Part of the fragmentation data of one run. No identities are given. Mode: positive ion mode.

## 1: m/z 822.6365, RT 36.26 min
mz,Relative intensity
86.046,4
184.048,100
639.528,10
763.375,4

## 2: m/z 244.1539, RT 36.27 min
mz,Relative intensity
54.926,80
72.940,28
83.074,100
111.957,6
114.037,3
131.909,4
141.960,4
145.904,4
157.840,5
159.967,23
162.081,3
187.947,3
197.997,4
216.001,9
226.232,5

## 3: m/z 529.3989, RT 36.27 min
mz,Relative intensity
56.910,6
59.953,6
74.039,12
85.979,8
102.116,25
103.139,9
104.069,100
184.090,87
185.151,25
236.187,7
327.358,7
361.350,6
369.292,36
397.293,7
459.101,8
486.347,18
512.328,31
513.186,8

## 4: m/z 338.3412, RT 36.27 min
mz,Relative intensity
55.031,30
57.041,100
69.035,37
83.028,37
84.064,26
97.052,32
100.104,72
110.016,25
111.009,28
123.126,26
164.990,35
210.199,60
213.208,41
227.171,30
249.056,29
267.213,29
276.796,36
284.041,42

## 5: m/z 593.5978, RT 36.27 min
mz,Relative intensity
298.363,100
309.345,3
310.282,8

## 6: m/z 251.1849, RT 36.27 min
mz,Relative intensity
56.986,53
58.935,100
59.974,15
95.076,13
100.974,26
120.018,18
123.165,13
149.040,24
150.032,34
153.954,15
163.062,16
191.144,11
191.943,10
195.994,53
205.935,18
224.049,25
234.071,43
235.062,67

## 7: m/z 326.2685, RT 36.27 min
mz,Relative intensity
56.991,53
58.917,100
61.970,16
71.067,47
81.012,15
85.037,24
86.973,9
88.107,35
88.922,29
94.990,10
100.129,14
109.094,13
117.149,26
120.960,37
138.964,9
183.004,29
242.028,80
253.181,13

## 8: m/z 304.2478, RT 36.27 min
mz,Relative intensity
68.964,39
71.032,5
99.035,5
111.077,100
113.025,10
199.121,5
215.087,4

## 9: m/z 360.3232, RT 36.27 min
mz,Relative intensity
57.063,50
81.020,36
85.025,29
97.088,36
105.074,23
109.133,36
121.094,23
123.161,65
129.039,100
137.101,34
143.068,35
147.027,24
163.889,51
184.961,67
255.129,24
301.187,39
305.183,33
343.263,59

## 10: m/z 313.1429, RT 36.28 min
mz,Relative intensity
54.926,17
56.992,39
69.047,13
71.002,26
81.041,22
91.105,37
92.071,19
93.059,12
95.038,13
97.069,21
111.090,10
121.073,54
139.101,100
149.022,39
159.060,10
185.091,28
203.090,71
226.005,14

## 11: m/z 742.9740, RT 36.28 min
mz,Relative intensity
146.917,7
184.029,100
381.206,6
383.741,7
411.818,26
453.514,12
453.933,22
468.971,12
495.840,20
510.748,27
511.087,9
524.542,8
524.859,6
537.881,28
577.825,10
619.745,10
620.104,22
701.091,9

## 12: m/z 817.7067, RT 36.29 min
mz,Relative intensity
86.100,5
124.935,4
184.075,100
185.109,20
186.046,9
758.635,6
817.713,19

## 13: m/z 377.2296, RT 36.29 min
mz,Relative intensity
56.915,12
59.946,8
71.031,17
85.117,14
95.129,12
105.031,20
122.940,12
135.018,26
150.958,14
178.915,10
202.042,12
222.829,11
266.280,9
293.864,10
317.995,10
322.213,12
336.140,100
377.224,10

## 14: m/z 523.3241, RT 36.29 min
mz,Relative intensity
56.970,8
69.016,11
71.041,20
83.057,21
85.089,11
96.994,9
104.068,70
105.122,33
108.027,10
123.076,12
184.068,100
185.095,17
229.203,9
239.279,11
355.066,8
396.794,10
463.270,18
505.329,36

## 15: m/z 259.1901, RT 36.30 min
mz,Relative intensity
54.905,23
57.057,26
71.032,35
83.003,24
95.016,29
99.001,44
101.001,47
107.023,24
111.147,37
119.136,25
121.017,25
123.067,100
129.063,31
147.122,45
158.966,27
160.971,27
217.131,30
241.114,42

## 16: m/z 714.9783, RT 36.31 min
mz,Relative intensity
383.778,59
398.707,25
399.848,16
424.748,14
425.854,67
440.952,31
467.932,74
471.691,16
482.825,24
509.899,100
513.827,28
514.770,14
535.771,15
541.776,16
542.110,30
577.929,42
590.937,23
605.065,38

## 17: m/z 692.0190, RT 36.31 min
mz,Relative intensity
381.799,27
396.659,14
424.108,24
424.826,33
465.803,16
466.129,18
466.863,40
480.857,24
507.955,44
508.414,14
509.079,26
512.697,19
513.072,16
522.733,40
523.096,26
549.988,100
631.685,19
632.074,43

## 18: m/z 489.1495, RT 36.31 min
mz,Relative intensity
57.021,10
72.958,8
74.055,8
80.967,7
95.026,14
105.071,88
118.915,10
120.122,7
123.149,32
228.931,7
241.135,8
321.151,13
377.106,20
393.172,11
400.938,17
411.144,100
418.940,38
433.298,9

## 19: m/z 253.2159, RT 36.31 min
mz,Relative intensity
57.001,71
69.019,35
80.979,31
83.003,29
85.021,27
95.026,53
97.017,27
98.989,91
108.997,34
123.125,41
137.065,29
141.060,68
150.961,22
179.130,30
197.097,100
211.038,27
225.040,22
235.186,34

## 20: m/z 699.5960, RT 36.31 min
mz,Relative intensity
71.015,28
73.028,20
85.007,25
104.965,100
149.021,38
149.981,17
166.894,46
221.059,75
224.971,80
239.063,88
240.057,43
295.157,32
296.182,41
298.898,28
299.970,22
369.071,18
370.005,24
429.275,19

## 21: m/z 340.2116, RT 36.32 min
mz,Relative intensity
57.022,100
70.979,43
81.045,29
97.015,46
100.081,79
109.092,29
111.082,38
121.142,37
123.062,33
165.101,33
182.208,33
210.191,73
213.040,63
221.043,39
227.242,64
249.190,81
277.114,30
284.182,46

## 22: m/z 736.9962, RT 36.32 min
mz,Relative intensity
356.696,41
469.002,27
470.051,36
482.832,29
510.811,79
511.908,32
513.862,29
514.854,37
525.931,29
526.238,43
552.964,39
557.861,32
617.019,43
619.866,52
620.302,29
658.814,100
659.137,43
659.460,37

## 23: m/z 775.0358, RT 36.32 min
mz,Relative intensity
184.055,11
239.132,3
315.321,100
355.835,3
383.652,7
426.103,3
440.793,6
467.767,6
482.774,3
509.913,14
513.859,7
541.884,6
551.956,4
578.032,10
590.911,4
604.971,7
714.809,5

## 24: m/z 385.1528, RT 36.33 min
mz,Relative intensity
72.970,19
149.013,27
167.096,25
169.080,21
221.094,21
223.032,21
225.039,70
226.012,19
226.955,100
228.941,15
238.966,15
240.923,34
246.085,15
297.119,17
298.992,24
301.005,44
358.750,47
369.244,19

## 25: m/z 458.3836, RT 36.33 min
mz,Relative intensity
71.069,12
88.106,26
109.083,25
123.101,12
127.025,100
139.164,10
153.013,17
180.816,11
181.163,17
185.033,27
199.059,33
203.147,40
308.321,72
308.887,11
311.202,9
315.129,9
377.081,9
402.223,13

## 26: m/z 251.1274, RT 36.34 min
mz,Relative intensity
56.985,16
59.005,100
68.990,3
80.953,3
94.982,14
99.049,23
107.075,3
109.150,4
120.114,9
121.088,5
135.033,3
148.961,25
153.024,7
177.189,5
195.130,4
205.020,5
209.105,4
232.971,9

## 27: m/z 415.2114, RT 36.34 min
mz,Relative intensity
71.001,5
72.992,4
74.039,4
91.024,5
111.118,5
119.042,100
120.028,52
129.103,6
147.049,3
255.247,3
345.861,9
398.201,3

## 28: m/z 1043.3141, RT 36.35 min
mz,Relative intensity
356.907,32
384.795,39
399.828,13
426.797,24
441.751,8
468.804,29
483.735,18
502.932,10
510.878,53
523.050,12
525.222,8
525.885,39
551.899,9
552.944,100
560.830,9
584.871,24
585.197,9
698.971,18

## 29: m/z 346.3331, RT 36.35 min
mz,Relative intensity
56.900,100
66.937,34
81.051,45
83.059,76
83.898,33
85.105,48
88.004,43
97.007,55
98.994,72
102.087,44
109.081,45
121.049,66
123.077,40
148.963,44
186.962,41
199.018,33
290.151,36
318.004,55

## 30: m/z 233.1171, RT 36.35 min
mz,Relative intensity
54.930,37
56.963,100
58.906,36
69.059,58
95.031,52
105.002,45
107.128,36
121.122,41
131.018,31
135.120,46
145.059,35
148.994,46
159.032,43
176.896,34
177.998,34
187.131,33
191.227,30
215.146,40

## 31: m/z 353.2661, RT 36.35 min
mz,Relative intensity
54.957,23
56.984,100
58.974,23
68.941,52
71.047,30
81.010,26
85.015,35
95.118,21
97.105,66
99.097,36
100.078,32
111.044,21
123.161,22
208.977,24
233.151,31
293.141,28
317.383,19
335.092,20

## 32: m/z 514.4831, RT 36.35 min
mz,Relative intensity
71.003,4
88.123,100
100.072,17
160.949,4
357.068,12
358.655,5
370.956,7
371.291,5
384.814,43
399.207,3
400.140,4
426.655,7
440.427,10
443.290,6
453.166,4
458.210,5
461.263,5
496.360,7

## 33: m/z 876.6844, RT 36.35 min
mz,Relative intensity
86.053,4
104.133,4
184.079,100
185.039,7
265.263,4
305.994,6
577.547,13
603.517,9
620.479,3

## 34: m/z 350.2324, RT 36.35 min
mz,Relative intensity
56.939,21
74.043,22
98.982,31
105.146,18
132.988,29
143.066,40
147.108,20
148.073,18
160.983,18
164.031,31
171.113,76
206.134,33
234.209,15
251.911,24
252.252,23
290.106,19
294.156,100
332.137,17

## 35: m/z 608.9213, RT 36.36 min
mz,Relative intensity
221.054,11
238.849,11
281.279,9
285.204,13
285.959,15
298.931,14
300.148,20
355.059,64
356.041,100
384.385,9
415.903,11
416.341,11
468.767,11
469.100,8
510.825,12
511.201,10
514.575,9
568.875,10

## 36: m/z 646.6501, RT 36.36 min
mz,Relative intensity
80.933,7
93.010,7
183.979,7
252.310,9
263.918,7
264.306,100
264.724,9
265.236,89
278.246,50
279.326,54
282.241,10
296.070,7
535.129,7
535.477,8
535.922,7
591.418,19
629.516,6
629.818,10

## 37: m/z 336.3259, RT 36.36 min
mz,Relative intensity
54.998,46
56.973,76
69.055,33
81.053,82
85.089,39
88.069,36
89.085,72
95.073,61
97.067,100
107.069,51
123.136,74
135.110,52
148.895,34
151.005,58
177.096,39
276.025,54
301.172,40
319.118,37

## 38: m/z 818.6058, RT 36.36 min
mz,Relative intensity
86.030,9
146.843,4
184.082,100
185.057,6
186.119,8
635.530,13
759.579,10

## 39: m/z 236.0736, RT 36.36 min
mz,Relative intensity
55.957,14
56.990,32
58.062,8
59.036,5
77.046,7
95.112,45
102.114,8
104.105,14
105.052,13
107.094,4
123.096,5
135.153,4
140.936,56
171.217,4
179.040,11
180.072,28
218.113,4
219.012,100

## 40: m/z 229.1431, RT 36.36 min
mz,Relative intensity
54.946,16
57.017,7
68.962,27
70.994,5
83.079,7
88.067,13
95.012,5
97.068,6
100.110,100
101.097,4
105.051,4
108.036,13
109.071,5
114.043,23
115.092,11
151.017,8
159.158,4
183.131,5

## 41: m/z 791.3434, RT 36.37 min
mz,Relative intensity
86.051,4
183.988,100
314.294,16
315.347,36
651.638,6
733.799,6
774.845,4
775.384,15

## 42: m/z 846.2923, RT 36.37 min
mz,Relative intensity
149.083,40
166.954,24
184.038,40
188.014,6
221.106,62
225.064,63
227.061,11
239.015,100
239.917,6
280.907,7
286.265,30
295.148,50
299.050,37
355.048,19
368.960,24
428.204,7
597.236,7
787.710,12

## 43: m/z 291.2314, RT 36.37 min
mz,Relative intensity
56.925,29
58.936,13
68.974,13
81.050,11
85.070,12
95.060,17
105.010,37
109.033,21
121.030,100
123.087,35
133.072,11
135.108,14
175.159,11
197.038,43
203.113,12
213.067,15
255.147,12
273.138,32

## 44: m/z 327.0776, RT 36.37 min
mz,Relative intensity
57.040,8
73.029,6
83.070,3
85.027,3
90.928,8
95.052,5
98.943,16
175.010,8
187.242,3
221.148,73
225.055,28
232.977,4
233.942,10
239.066,100
256.832,3

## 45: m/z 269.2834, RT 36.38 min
mz,Relative intensity
56.979,19
68.950,10
70.956,6
81.031,10
83.047,11
85.082,8
95.074,5
97.105,10
99.028,100
109.096,4
111.108,7
123.082,4
153.072,4
185.059,4
195.081,7
213.148,6
227.088,4
251.216,5

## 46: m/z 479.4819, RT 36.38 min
mz,Relative intensity
56.995,13
71.065,14
83.118,18
85.008,14
123.103,18
142.034,100
149.064,26
191.129,12
219.114,21
223.089,24
226.085,23
226.984,15
237.148,18
239.114,12
299.925,15
301.996,16
461.178,20
461.532,14

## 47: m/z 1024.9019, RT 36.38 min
mz,Relative intensity
121.120,6
146.855,7
184.033,100
185.104,34
515.850,7
516.879,6
551.982,6
575.416,6
601.635,9
724.565,6
746.528,6
748.675,9
762.437,9
766.179,9
776.331,7
870.961,7
934.927,7
990.546,7

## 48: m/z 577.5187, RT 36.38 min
mz,Relative intensity
66.957,27
69.046,48
71.083,49
81.097,85
83.097,56
95.026,100
97.133,87
109.103,61
110.995,21
121.163,34
123.163,35
135.103,42
239.273,67
241.116,16
265.199,38
321.281,19
493.813,28
535.819,23

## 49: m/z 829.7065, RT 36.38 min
mz,Relative intensity
151.021,6
184.094,100
184.952,5
191.117,6
283.101,7
285.162,12
301.294,5
522.165,5
523.470,4
563.293,7
565.526,7
577.416,4
605.380,6
645.965,4
646.536,43
750.121,5
770.597,11
811.851,5

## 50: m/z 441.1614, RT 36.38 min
mz,Relative intensity
57.041,4
81.041,4
83.031,5
95.126,6
99.040,100
109.041,5
135.074,4
158.974,10
181.060,5
265.231,4
315.347,3
352.048,36
356.836,21
370.924,4
381.124,4
385.245,6
398.707,4
405.466,3

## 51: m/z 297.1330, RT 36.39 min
mz,Relative intensity
54.897,74
56.967,35
69.018,25
71.011,21
72.967,24
81.060,44
83.090,16
90.957,23
92.999,17
97.056,19
121.105,17
135.086,12
225.116,39
226.032,20
227.079,100
228.915,13
280.922,13
283.053,30

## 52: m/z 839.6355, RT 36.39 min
mz,Relative intensity
124.965,4
184.017,100
185.142,16
186.038,5
656.791,6
780.611,7

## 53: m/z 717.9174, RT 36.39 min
mz,Relative intensity
184.000,41
358.807,46
386.694,42
387.041,28
400.748,32
428.769,76
443.680,29
470.774,90
485.049,27
485.824,31
495.817,25
512.969,100
516.776,60
523.857,45
544.953,32
566.725,28
580.882,87
607.935,49

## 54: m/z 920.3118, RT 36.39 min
mz,Relative intensity
148.963,26
167.031,31
221.059,80
225.095,81
239.093,96
294.978,47
299.057,100
313.104,15
369.072,19
406.076,9
423.078,9
652.663,16
752.519,12
776.615,22
780.429,10
827.366,13
879.817,9
888.683,11

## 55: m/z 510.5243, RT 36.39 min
mz,Relative intensity
56.918,12
83.020,12
103.963,14
135.076,11
184.048,9
219.180,19
255.199,8
357.048,19
370.958,17
384.755,100
398.358,11
398.807,44
399.315,9
426.487,32
426.848,26
427.329,8
468.713,13
493.483,15

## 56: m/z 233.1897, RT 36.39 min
mz,Relative intensity
54.964,38
56.919,100
58.932,34
68.924,30
105.072,29
107.120,30
121.028,48
131.063,25
135.141,30
145.031,22
149.057,22
158.936,22
173.012,23
177.050,69
177.961,25
187.140,39
191.127,49
215.149,31

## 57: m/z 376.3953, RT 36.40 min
mz,Relative intensity
70.977,42
80.989,96
83.038,41
95.133,86
97.128,36
109.057,51
121.123,52
123.065,82
132.973,62
147.154,78
161.035,82
175.151,100
201.133,49
215.157,51
260.136,37
266.098,61
267.066,52
341.202,63

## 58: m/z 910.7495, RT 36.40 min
mz,Relative intensity
80.979,15
93.034,4
95.041,5
107.014,4
123.078,3
148.875,4
161.152,6
184.110,18
263.183,6
282.918,4
305.823,7
306.139,9
599.556,100
600.046,4

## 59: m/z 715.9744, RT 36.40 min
mz,Relative intensity
356.655,27
357.035,28
398.778,12
399.699,23
400.666,16
426.813,100
441.839,35
468.890,91
483.850,45
510.905,99
514.704,25
515.125,24
537.876,13
542.868,43
564.935,23
578.929,70
592.038,23
606.076,56

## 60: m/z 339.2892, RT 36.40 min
mz,Relative intensity
54.958,26
57.008,95
69.000,82
81.095,45
83.010,100
84.071,23
85.063,37
97.125,73
98.062,28
109.099,41
111.040,36
121.047,36
123.128,22
135.179,29
136.032,20
149.101,30
283.062,57
322.329,56

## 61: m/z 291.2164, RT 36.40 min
mz,Relative intensity
56.933,47
58.927,35
70.986,13
81.062,15
95.093,17
104.980,26
109.031,16
121.000,100
123.013,29
147.090,12
149.176,13
157.050,15
178.937,10
197.048,44
213.217,12
245.132,11
248.935,10
273.214,23

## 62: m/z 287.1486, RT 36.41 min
mz,Relative intensity
54.926,31
56.945,26
62.892,14
66.922,15
69.012,58
97.022,18
98.944,100
110.998,59
125.074,23
145.030,15
149.127,37
161.855,22
171.168,13
175.141,13
186.950,17
245.077,17
269.005,21
269.330,34

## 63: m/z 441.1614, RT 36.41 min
mz,Relative intensity
58.976,26
95.062,11
99.054,100
100.066,55
109.048,11
117.076,20
159.057,33
192.933,11
216.097,16
333.387,10
353.119,20
356.855,15
357.952,13
371.151,22
371.959,65
382.312,12
389.252,17
399.916,14

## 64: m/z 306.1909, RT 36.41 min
mz,Relative intensity
54.988,6
80.928,6
85.117,11
89.046,9
95.098,12
99.022,100
107.034,8
112.114,8
113.084,19
125.053,6
162.041,10
165.113,7
175.146,7
218.160,9
261.961,7
264.178,9
288.262,8
288.902,6

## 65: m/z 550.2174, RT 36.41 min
mz,Relative intensity
220.971,6
222.014,5
223.049,7
239.106,10
240.063,6
241.023,6
241.987,6
296.184,4
355.978,4
356.717,44
372.066,5
383.757,4
384.753,100
425.892,5
426.901,53
468.872,33
497.464,4
510.890,20

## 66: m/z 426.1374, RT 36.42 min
mz,Relative intensity
57.007,7
71.098,5
80.945,5
85.081,4
101.018,20
143.008,5
202.138,7
228.957,41
271.003,38
288.986,5
349.062,12
354.718,11
355.659,100
357.996,6
369.863,9
383.442,6
383.963,14
409.243,7

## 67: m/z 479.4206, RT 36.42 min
mz,Relative intensity
56.989,21
70.981,16
84.926,17
88.075,29
95.088,18
97.004,17
142.032,100
149.073,24
190.893,16
223.248,14
226.038,18
227.077,18
228.051,14
239.102,14
240.988,18
297.181,13
335.130,14
372.083,27

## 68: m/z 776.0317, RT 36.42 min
mz,Relative intensity
316.314,20
356.847,23
385.003,21
399.758,23
400.811,21
426.926,68
441.761,24
468.872,76
483.781,36
510.912,100
514.898,58
526.875,21
542.941,59
564.800,22
578.968,48
592.035,24
605.978,42
716.060,65

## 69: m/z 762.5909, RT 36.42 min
mz,Relative intensity
184.063,100
185.031,26
185.979,10

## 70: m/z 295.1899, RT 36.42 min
mz,Relative intensity
57.070,15
73.003,22
90.977,20
137.043,3
161.038,3
175.067,3
221.105,7
225.032,100
227.026,17
249.148,5
277.137,4

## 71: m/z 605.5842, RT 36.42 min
mz,Relative intensity
67.048,3
69.047,5
71.017,6
81.056,5
83.043,4
95.000,7
96.988,5
109.053,4
135.137,6
225.055,3
264.238,13
265.143,8
299.245,100
345.969,3
346.342,94
569.637,3
570.586,85

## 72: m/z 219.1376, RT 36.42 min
mz,Relative intensity
54.940,11
82.981,7
84.033,7
99.980,100
101.043,10
111.067,20
112.110,20
112.886,4
124.021,4
128.043,5
155.049,10
155.998,37
158.091,3
162.051,4
173.217,4
174.084,15
176.137,4
200.032,3

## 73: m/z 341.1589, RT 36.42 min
mz,Relative intensity
56.960,16
69.007,5
71.076,11
73.013,67
81.040,6
83.118,8
85.002,10
91.104,70
95.120,5
97.078,4
99.034,100
103.074,3
109.051,5
123.114,5
149.113,3
285.083,4
324.969,23

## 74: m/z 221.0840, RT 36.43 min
mz,Relative intensity
56.988,6
73.049,16
74.057,3
75.023,5
83.070,4
91.005,15
93.034,9
95.078,5
109.031,4
121.148,7
135.181,3
138.987,4
149.011,100
167.082,3
177.097,6
181.007,4
208.934,7

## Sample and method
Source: Homo sapiens
Acquired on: Orbitrap Eclipse
Preparation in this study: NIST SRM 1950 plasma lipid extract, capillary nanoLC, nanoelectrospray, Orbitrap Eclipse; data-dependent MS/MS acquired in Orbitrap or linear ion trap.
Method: MS/MS in quadrupole linear ion trap
Material: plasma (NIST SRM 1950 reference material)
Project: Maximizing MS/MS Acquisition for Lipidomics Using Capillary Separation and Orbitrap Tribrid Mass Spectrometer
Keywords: lipidomics, nanoLC, tribrid instrument
